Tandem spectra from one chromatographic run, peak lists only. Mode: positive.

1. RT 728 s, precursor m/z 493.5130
# mz, Abund
318.7997, 100
381.2590, 89
490.3055, 71
269.1345, 70
150.0287, 68
155.1210, 67
455.3010, 67
252.8881, 65
430.9134, 62
491.5246, 61

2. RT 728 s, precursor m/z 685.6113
# mz, Abund
683.4343, 100
265.9611, 17
430.9093, 17
161.0221, 14
467.3485, 14
161.1736, 13
468.3540, 12
189.1466, 11
429.0897, 11
515.9007, 11

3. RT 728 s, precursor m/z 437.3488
# mz, Abund
249.0332, 100
379.2636, 100
371.1656, 96
252.8849, 91
434.2893, 87
375.3022, 85
435.3460, 85
136.1147, 81
165.0821, 81
204.0871, 81

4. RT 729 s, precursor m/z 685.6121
# mz, Abund
683.4347, 100
225.0749, 18
467.3340, 16
226.9495, 15
429.0878, 10
643.4952, 9
279.1632, 8
284.9172, 8
602.7626, 8
265.9583, 8

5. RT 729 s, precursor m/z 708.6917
# mz, Abund
495.2621, 100
663.4526, 60
551.3266, 58
664.4474, 50
607.3826, 39
225.0782, 35
226.9573, 32
496.2587, 26
608.3842, 19
300.9693, 19

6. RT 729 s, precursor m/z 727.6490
# mz, Abund
685.4339, 100
686.4377, 56
661.4656, 21
687.4358, 11
662.4705, 7
657.4768, 5
725.4224, 4
678.9487, 4
420.8854, 4
659.2984, 4

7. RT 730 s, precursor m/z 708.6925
# mz, Abund
663.4522, 100
495.2653, 91
551.3282, 42
439.1994, 39
496.2704, 31
664.4589, 30
665.4573, 20
608.4018, 19
552.3297, 17
639.4392, 15

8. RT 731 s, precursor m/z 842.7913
# mz, Abund
226.9505, 100
346.1638, 69
300.1565, 52
782.5537, 39
318.1707, 38
282.1472, 38
430.9085, 31
319.1691, 31
362.9327, 29
840.6140, 27

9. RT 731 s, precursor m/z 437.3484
# mz, Abund
371.1542, 100
434.2865, 95
435.2177, 89
271.1992, 65
389.8881, 61
232.9760, 58
301.1008, 58
320.8705, 54
435.3823, 54
300.9738, 52

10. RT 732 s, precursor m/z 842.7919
# mz, Abund
226.9518, 100
430.9149, 70
782.5601, 49
566.8854, 39
297.0924, 34
498.8998, 33
784.5717, 31
499.9093, 31
730.4418, 30
770.8524, 29

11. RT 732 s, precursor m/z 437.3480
# mz, Abund
434.2892, 100
435.2206, 84
165.1306, 83
371.1573, 77
218.9207, 74
392.9074, 70
156.0691, 66
346.8047, 57
434.3607, 56
434.2252, 55

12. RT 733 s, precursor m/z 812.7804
# mz, Abund
150.1284, 100
226.9513, 22
362.9240, 21
151.1319, 17
265.9589, 15
158.9584, 12
605.8911, 10
469.9206, 9
658.4938, 8
540.8942, 8

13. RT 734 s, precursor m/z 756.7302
# mz, Abund
320.1440, 100
226.9534, 98
584.3903, 86
754.5743, 85
256.1335, 68
685.4149, 64
585.4088, 62
302.1359, 59
472.2649, 57
300.9694, 53

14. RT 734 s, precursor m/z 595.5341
# mz, Abund
158.9646, 100
362.9224, 71
462.9264, 71
525.2900, 68
593.3621, 68
326.9543, 65
394.9250, 61
456.8333, 60
268.3083, 58
533.8229, 57

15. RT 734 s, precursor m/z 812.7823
# mz, Abund
150.1263, 100
226.9536, 27
362.9410, 16
401.9348, 12
197.9764, 11
809.5620, 11
446.8519, 11
233.9244, 11
531.2471, 10
226.9174, 10

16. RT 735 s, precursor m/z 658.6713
# mz, Abund
225.0764, 100
207.0665, 34
547.3800, 30
549.3398, 27
601.4409, 21
546.3788, 18
434.2548, 17
226.0788, 16
544.3497, 16
656.4756, 14

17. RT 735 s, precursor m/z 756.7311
# mz, Abund
320.1493, 100
584.3842, 78
256.1369, 77
696.5173, 70
585.3973, 60
472.2695, 49
302.1417, 45
226.9492, 44
645.4119, 40
122.0981, 34

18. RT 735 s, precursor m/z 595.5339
# mz, Abund
456.8381, 100
226.9503, 82
525.2784, 71
530.5293, 71
254.2824, 70
593.3677, 69
562.8433, 67
419.2508, 58
90.9787, 57
388.8753, 56

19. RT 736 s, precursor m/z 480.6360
# mz, Abund
256.2704, 100
441.2910, 79
442.3018, 57
435.3613, 37
226.9540, 36
333.2162, 31
300.2630, 28
275.1658, 25
477.7714, 25
478.3979, 25

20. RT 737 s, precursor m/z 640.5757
# mz, Abund
283.2599, 100
158.9643, 79
638.6780, 75
265.9615, 62
638.4017, 62
300.9633, 61
226.9571, 58
309.0423, 52
130.1667, 50
600.5536, 49

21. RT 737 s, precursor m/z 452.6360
# mz, Abund
217.0996, 100
243.9479, 76
395.1633, 74
338.3791, 73
329.1283, 69
211.0939, 68
265.9207, 65
315.1517, 63
373.0165, 63
317.2070, 60

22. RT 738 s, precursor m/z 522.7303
# mz, Abund
480.5173, 100
481.5100, 29
226.9473, 24
519.3362, 24
158.9662, 24
483.3711, 23
270.3142, 21
269.2897, 20
455.3225, 17
133.0863, 16

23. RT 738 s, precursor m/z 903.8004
# mz, Abund
226.9512, 100
362.9268, 37
158.9609, 26
634.8772, 21
430.9156, 21
838.8246, 17
756.5404, 13
498.8957, 12
301.1810, 10
55.9076, 9

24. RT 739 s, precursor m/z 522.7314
# mz, Abund
480.5140, 100
483.3554, 38
270.3099, 23
481.5123, 22
226.9491, 21
257.2748, 15
490.3070, 15
519.5638, 15
485.3784, 14
311.1971, 13

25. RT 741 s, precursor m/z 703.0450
# mz, Abund
430.9133, 100
226.9504, 98
158.9640, 83
362.9265, 55
566.8884, 29
498.9075, 23
639.4248, 17
634.8691, 14
639.3896, 13
431.9249, 13

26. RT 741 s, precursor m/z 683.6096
# mz, Abund
226.9475, 100
297.2913, 87
680.4597, 77
225.0813, 68
465.2161, 67
613.3294, 67
496.2562, 61
201.1304, 60
230.1121, 60
238.9484, 57

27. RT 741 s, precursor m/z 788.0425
# mz, Abund
226.9485, 100
362.9279, 35
430.9142, 25
515.8847, 20
242.9201, 17
583.8892, 16
122.1009, 15
785.4888, 13
106.0687, 12
514.8845, 11

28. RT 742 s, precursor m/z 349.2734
# mz, Abund
347.2521, 100
347.1702, 99
347.1325, 80
167.1107, 79
182.0479, 73
208.8045, 73
282.9467, 70
288.2156, 56
288.2899, 56

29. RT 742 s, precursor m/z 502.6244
# mz, Abund
437.2345, 100
227.9556, 89
226.9491, 84
438.2451, 60
457.2881, 56
459.3643, 56
320.8819, 48
500.5188, 47
466.2513, 44
436.9512, 44

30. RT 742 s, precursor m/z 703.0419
# mz, Abund
226.9508, 100
430.9106, 80
362.9264, 22
701.3855, 21
498.8982, 21
566.8882, 19
294.9409, 18
663.4464, 17
431.9271, 15
158.9655, 14

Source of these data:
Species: Cyanobacteria
MS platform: maXis
Preparation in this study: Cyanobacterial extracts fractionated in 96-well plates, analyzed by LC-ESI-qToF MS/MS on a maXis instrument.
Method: LC-ESI-qToF MS/MS, maXis
Project: Cyanobacteria
